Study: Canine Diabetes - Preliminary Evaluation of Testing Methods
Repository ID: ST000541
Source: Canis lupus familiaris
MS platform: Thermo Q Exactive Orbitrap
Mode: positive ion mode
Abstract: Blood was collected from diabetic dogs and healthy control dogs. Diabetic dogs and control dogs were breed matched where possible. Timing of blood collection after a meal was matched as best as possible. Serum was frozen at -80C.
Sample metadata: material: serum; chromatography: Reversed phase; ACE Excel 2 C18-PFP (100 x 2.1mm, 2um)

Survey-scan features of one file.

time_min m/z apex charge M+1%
15.23 407.2781 8.1e5 1 24
15.23 429.2602 4.0e5 1 30
15.23 149.0229 2.1e5 - -
15.23 424.3044 1.4e5 - -
15.23 438.3782 9.7e4 - -
15.26 419.7471 3.9e5 - -
15.27 356.3510 3.0e5 1 22
15.27 81.5204 2.1e5 - -
15.27 378.3333 1.2e5 - -
15.29 338.3406 2.0e5 1 28
15.29 433.7538 8.1e4 - -
15.31 70.9910 1.6e5 - -
15.33 394.3520 1.3e5 - -
15.36 91.0084 3.2e5 - -
15.36 356.3510 2.9e5 1 25
15.36 622.4068 1.6e5 1 34
15.37 89.5066 4.2e5 - -
15.37 89.0081 4.2e5 - -
15.37 226.1584 1.9e5 1 23
15.37 92.0063 1.1e5 - -
15.37 352.3200 7.3e4 - -
15.39 114.5178 7.5e4 - -
15.40 81.0447 2.4e5 - -
15.40 81.5203 1.7e5 - -
15.41 350.3254 1.9e5 - -
15.41 678.4327 1.1e5 1 28
15.41 355.2810 8.2e4 - -
15.44 89.0081 4.9e5 - -
15.44 110.9913 2.3e5 - -
15.44 92.0062 9.7e4 - -
15.45 335.1507 2.0e5 - -
15.45 279.2313 1.7e5 - -
15.45 754.5351 7.9e4 - -
15.47 89.5066 3.8e5 - -
15.47 91.0083 3.6e5 - -
15.47 279.1583 2.3e5 1 15
15.47 149.0229 2.2e5 - -
15.47 856.5833 1.6e5 - -
15.47 424.3049 7.7e4 - -
15.48 407.2779 1.6e5 - -
15.48 429.2601 1.6e5 1 27
15.51 110.9888 3.3e5 - -
15.51 442.4066 1.0e5 1 34
15.52 452.2392 2.6e5 - -
15.52 111.9858 1.2e5 - -
15.53 81.5203 1.6e5 - -
15.54 100.0110 1.7e5 - -
15.54 70.9909 1.6e5 - -
15.56 436.2302 2.1e5 - -
15.56 256.2992 9.6e4 - -
15.58 311.2933 1.1e5 - -
15.61 81.5203 1.7e5 - -
15.62 114.5178 9.2e4 - -
15.64 70.9910 1.8e5 - -
15.64 857.5867 8.9e4 - -
15.64 150.0771 7.3e4 - -
15.65 768.5933 1.0e5 - -
15.66 371.1000 3.3e5 1 33
15.66 559.1303 2.3e5 1 48
15.66 519.1377 2.1e5 1 49
15.66 402.3567 1.2e5 1 15
15.66 331.1894 1.2e5 - -
15.66 223.0626 1.1e5 - -
15.66 537.1482 1.1e5 1 43
15.66 190.0708 8.0e4 - -
15.67 92.5031 2.9e5 - -
15.67 92.0063 1.1e5 - -
15.67 93.5030 8.8e4 - -
15.67 429.2604 7.3e4 - -
15.70 284.9100 2.3e5 - -
15.73 389.2677 1.3e5 1 32
15.74 371.3572 2.0e5 - -
15.74 235.2050 1.1e5 - -
15.74 813.6155 9.4e4 - -
15.74 286.9053 9.2e4 - -
15.74 433.2572 9.2e4 - -
15.74 795.6099 8.6e4 - -
15.74 924.2688 8.2e4 - -
15.77 270.2783 1.9e5 1 16
15.78 367.1880 2.1e5 - -
15.80 127.1115 5.5e5 - -
15.80 422.2890 4.8e5 1 27
15.80 427.2444 3.6e5 1 25
15.80 81.0447 3.0e5 - -
15.80 405.2623 3.0e5 1 28
15.80 109.1014 9.4e4 - -
15.80 167.0926 7.7e4 - -
15.80 137.0820 7.6e4 - -
15.80 85.0396 7.3e4 - -
15.83 91.0083 3.4e5 - -
15.83 81.5204 1.5e5 - -
15.84 140.0816 4.6e5 - -
15.84 89.5066 3.7e5 - -
15.84 128.0817 2.5e5 - -
15.84 153.1132 1.9e5 - -
15.84 163.0975 1.8e5 - -
15.84 142.0973 1.6e5 - -
15.84 138.0659 9.8e4 - -
15.84 858.5963 8.9e4 - -
15.84 179.0923 8.0e4 - -
15.85 258.9107 9.5e4 - -
15.85 136.0617 9.4e4 - -
15.85 176.9525 7.5e4 - -
15.86 794.6095 1.6e5 - -
15.88 70.9910 1.9e5 - -
15.89 110.9896 3.4e5 - -
15.89 400.3411 2.3e5 1 33
15.91 352.1769 4.4e5 1 19
15.91 255.2312 7.9e4 - -
15.93 91.0083 3.3e5 - -
15.93 112.0503 1.6e5 - -
15.94 89.0081 5.0e5 - -
15.95 812.6106 2.3e5 - -
15.95 81.5204 1.6e5 - -
15.95 796.6159 1.2e5 - -
15.95 86.0793 1.2e5 - -
15.97 305.2466 8.8e5 1 24
15.97 103.0865 6.3e5 - -
15.97 361.1660 5.0e5 1 24
15.97 122.0710 4.1e5 - -
15.97 103.0501 2.8e5 - -
15.97 123.0791 1.9e5 - -
15.97 108.0683 1.7e5 - -
15.97 101.0344 1.3e5 - -
15.97 156.0764 1.1e5 - -
15.97 115.0502 9.9e4 - -
15.97 129.0658 9.8e4 - -
15.97 126.0659 9.6e4 - -
15.97 161.0819 9.1e4 - -
15.98 126.1025 3.7e5 - -
15.98 111.0912 3.0e5 - -
15.98 112.0865 1.8e5 - -
15.98 151.0973 1.3e5 - -
15.98 92.0062 1.2e5 - -
15.98 130.0972 1.1e5 - -
15.98 174.0897 1.0e5 - -
15.98 93.5030 8.1e4 - -
15.99 256.2627 9.5e5 1 17
15.99 118.0279 2.7e5 - -
16.02 315.2521 5.9e5 1 20
16.02 89.5066 3.4e5 - -
16.02 256.9152 2.2e5 - -
16.02 337.2343 1.4e5 - -
16.02 332.2783 1.1e5 - -
16.02 131.5728 8.1e4 - -
16.03 89.0081 4.1e5 - -
16.03 111.0508 3.5e5 - -
16.05 269.2255 1.7e5 - -
16.07 426.3566 3.3e5 1 28
16.07 255.6447 1.8e5 2 26
16.07 235.1314 1.4e5 2 24
16.07 331.2831 1.1e5 - -
16.07 256.6426 8.9e4 - -
16.08 282.2783 7.7e5 1 19
16.08 389.2672 1.7e5 - -
16.08 429.2599 1.1e5 - -
16.08 78.9987 1.0e5 - -
16.09 113.5180 4.1e5 - -
16.09 91.0084 3.5e5 - -
16.09 112.0485 1.5e5 - -
16.09 92.0062 1.1e5 - -
16.11 331.2625 9.1e4 - -
16.11 478.3292 8.0e4 1 23
16.13 127.1115 5.5e5 - -
16.13 90.5043 4.0e5 - -
16.13 422.2886 1.7e5 1 23
16.13 427.2438 1.3e5 - -
16.13 433.7558 8.3e4 - -
16.15 113.0705 8.8e5 - -
16.15 99.0552 7.9e5 - -
16.15 89.0081 4.5e5 - -
16.15 87.0916 3.4e5 - -
16.15 108.0683 1.6e5 - -
16.15 81.5204 1.5e5 - -
16.15 131.0815 1.3e5 - -
16.15 99.0916 1.1e5 - -
16.15 84.0553 8.6e4 - -
16.15 96.0680 8.3e4 - -
16.15 111.1421 7.6e4 - -
16.17 87.0552 2.1e5 - -
16.20 207.0172 9.0e4 - -
16.21 110.9895 3.7e5 - -
16.21 111.0536 2.1e5 - -
16.21 111.9867 1.4e5 - -
16.21 802.5339 8.6e4 - -
16.21 131.4945 8.0e4 - -
16.22 804.5497 8.0e5 1 51
16.22 830.5652 6.9e5 1 48
16.22 281.2467 3.6e5 1 24
16.22 828.5498 3.2e5 1 50
16.22 732.5516 1.3e5 1 56
16.22 263.2360 1.1e5 - -
16.22 341.1587 1.0e5 - -
16.22 121.0152 8.2e4 - -
16.23 100.5100 9.3e5 - -
16.23 832.5814 2.8e5 1 49
16.23 159.0662 8.4e4 - -
16.25 89.5066 2.9e5 - -
16.25 92.0062 1.2e5 - -
16.26 92.5031 3.2e5 - -
